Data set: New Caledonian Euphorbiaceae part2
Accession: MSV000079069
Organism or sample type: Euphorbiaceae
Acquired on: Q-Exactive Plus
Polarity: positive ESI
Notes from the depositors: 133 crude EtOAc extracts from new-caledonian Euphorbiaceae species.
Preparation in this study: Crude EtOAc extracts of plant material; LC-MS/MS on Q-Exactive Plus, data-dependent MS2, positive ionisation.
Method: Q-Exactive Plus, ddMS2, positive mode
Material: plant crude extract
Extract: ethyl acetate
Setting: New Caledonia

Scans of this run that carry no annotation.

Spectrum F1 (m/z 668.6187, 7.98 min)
strong (>30%): 311.2941 283.2628
medium (5-30%): 312.2973 284.2663
weak (<5%): 317.2085 97.1014 95.0859 85.1017 83.0859 81.0704 71.0860 69.0704 57.0704

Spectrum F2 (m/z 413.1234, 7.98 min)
strong (>30%): 199.0389 192.0780
medium (5-30%): 321.0757 193.0820 191.0702 187.0389 180.0780 179.0701 177.0546 167.0703 161.0596 160.0518 159.0441 132.0571 131.0492 95.0859
weak (<5%): 293.0800 265.0859 247.0753 217.0496 210.0884 209.0809 207.0651 200.0422 182.0936 163.0750 107.0858 81.0704

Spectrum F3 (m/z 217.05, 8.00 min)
strong (>30%): 217.0493
medium (5-30%): 199.0387 189.0543 172.0515 171.0438 161.0596 147.0439 145.0648 143.0489 115.0543 105.0700 91.0546
weak (<5%): 191.0338 175.1486 161.1322 159.1166 147.1167 144.0573 135.1167 133.1009 133.0644 121.1013 119.0857 117.0701 109.1013 107.0857 95.0858 81.0704

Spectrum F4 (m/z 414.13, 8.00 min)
strong (>30%): 199.0388 192.0779
medium (5-30%): 321.0750 200.0422 193.0814 191.0701 187.0390 180.0779 179.0700 177.0545 167.0701 161.0594 160.0518 159.0439 132.0571 131.0491
weak (<5%): 322.0790 293.0793 217.0495 210.0877 209.0806 182.0936 181.0841 171.0438 168.0736 163.0751 149.0597 133.0614

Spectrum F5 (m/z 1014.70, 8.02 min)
strong (>30%): 1014.7034 1013.7003

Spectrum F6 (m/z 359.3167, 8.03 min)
strong (>30%): 95.0863 85.1019 81.0707 71.0864 57.0708
medium (5-30%): 123.1174 111.1175 109.1017 97.1019 83.0862 69.0707 67.0551 57.0343 55.0551
weak (<5%): 89.0604

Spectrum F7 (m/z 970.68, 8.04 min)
strong (>30%): 970.6752 969.6719

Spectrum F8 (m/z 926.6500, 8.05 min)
strong (>30%): 926.6487 925.6453

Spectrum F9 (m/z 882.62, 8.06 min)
strong (>30%): 882.6214
weak (<5%): 64.0630

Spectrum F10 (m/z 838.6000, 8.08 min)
strong (>30%): 838.5952 837.5917

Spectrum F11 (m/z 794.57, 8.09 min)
strong (>30%): 794.5674 793.5641

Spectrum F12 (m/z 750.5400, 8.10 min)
strong (>30%): 750.5425 749.5391

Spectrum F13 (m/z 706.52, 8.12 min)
strong (>30%): 706.5159 705.5127

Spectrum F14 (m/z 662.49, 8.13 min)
strong (>30%): 662.4899 661.4864

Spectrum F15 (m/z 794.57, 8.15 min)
strong (>30%): 794.5665
weak (<5%): 236.1494 121.1018 109.1013 95.0858 81.0703

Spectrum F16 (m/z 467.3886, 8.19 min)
strong (>30%): 137.1325 123.1170 109.1015 95.0860 81.0704
medium (5-30%): 229.1949 227.1796 217.1950 191.1796 189.1639 187.1479 173.1325 161.1323 159.1168 149.1325 147.1168 145.1012 135.1169 133.1013 121.1014 119.0858 107.0859 105.0702 93.0703 83.0861 69.0705 67.0549 57.0706

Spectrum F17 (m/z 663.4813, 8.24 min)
strong (>30%): 663.4798
weak (<5%): 585.5115 491.8036 383.2370 357.4189 351.2169 159.1173 119.0863 109.1019 103.1342 95.0860 73.9515 69.0707 67.0550

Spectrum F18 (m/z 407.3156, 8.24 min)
strong (>30%): 179.1066 161.0961 133.1012 107.0859
medium (5-30%): 180.1100 161.1321 149.1328 147.1164 137.1325 135.1168 123.1170 121.1013 121.0650 119.0857 109.1014 105.0702 95.0859 93.0703 81.0704 69.0705
weak (<5%): 201.1637 197.1164 189.1630 187.1478 159.1169 151.1116 89.0602 57.0706

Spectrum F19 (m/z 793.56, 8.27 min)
strong (>30%): 793.5593
weak (<5%): 508.2839 507.2788 109.1017 95.0861 93.0703 81.0705

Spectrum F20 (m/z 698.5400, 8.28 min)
strong (>30%): 311.2942
medium (5-30%): 312.2976 89.0601
weak (<5%): 133.0860 95.0859 81.0703

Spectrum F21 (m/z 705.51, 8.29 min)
strong (>30%): 705.5076
weak (<5%): 420.2289 419.2265

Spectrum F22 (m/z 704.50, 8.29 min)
strong (>30%): 704.4997
weak (<5%): 420.2306 419.2254

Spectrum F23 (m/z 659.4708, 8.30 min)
strong (>30%): 659.4705
weak (<5%): 376.2032 375.1994

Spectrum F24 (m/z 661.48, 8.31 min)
strong (>30%): 661.4814
weak (<5%): 376.2046 375.2014

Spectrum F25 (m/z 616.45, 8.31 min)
strong (>30%): 616.4479
weak (<5%): 332.1762 331.1730

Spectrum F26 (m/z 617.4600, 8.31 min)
strong (>30%): 617.4548
weak (<5%): 332.1761 331.1727

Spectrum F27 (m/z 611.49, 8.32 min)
strong (>30%): 312.2978 311.2945
medium (5-30%): 89.0602
weak (<5%): 313.3010 133.0861 71.0861 57.0705

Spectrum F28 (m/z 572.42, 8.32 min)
strong (>30%): 572.4216
weak (<5%): 287.1461

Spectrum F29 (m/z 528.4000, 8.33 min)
strong (>30%): 528.3956
weak (<5%): 243.1199 63.9718

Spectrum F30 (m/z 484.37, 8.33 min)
strong (>30%): 484.3694
weak (<5%): 199.0943 89.0602
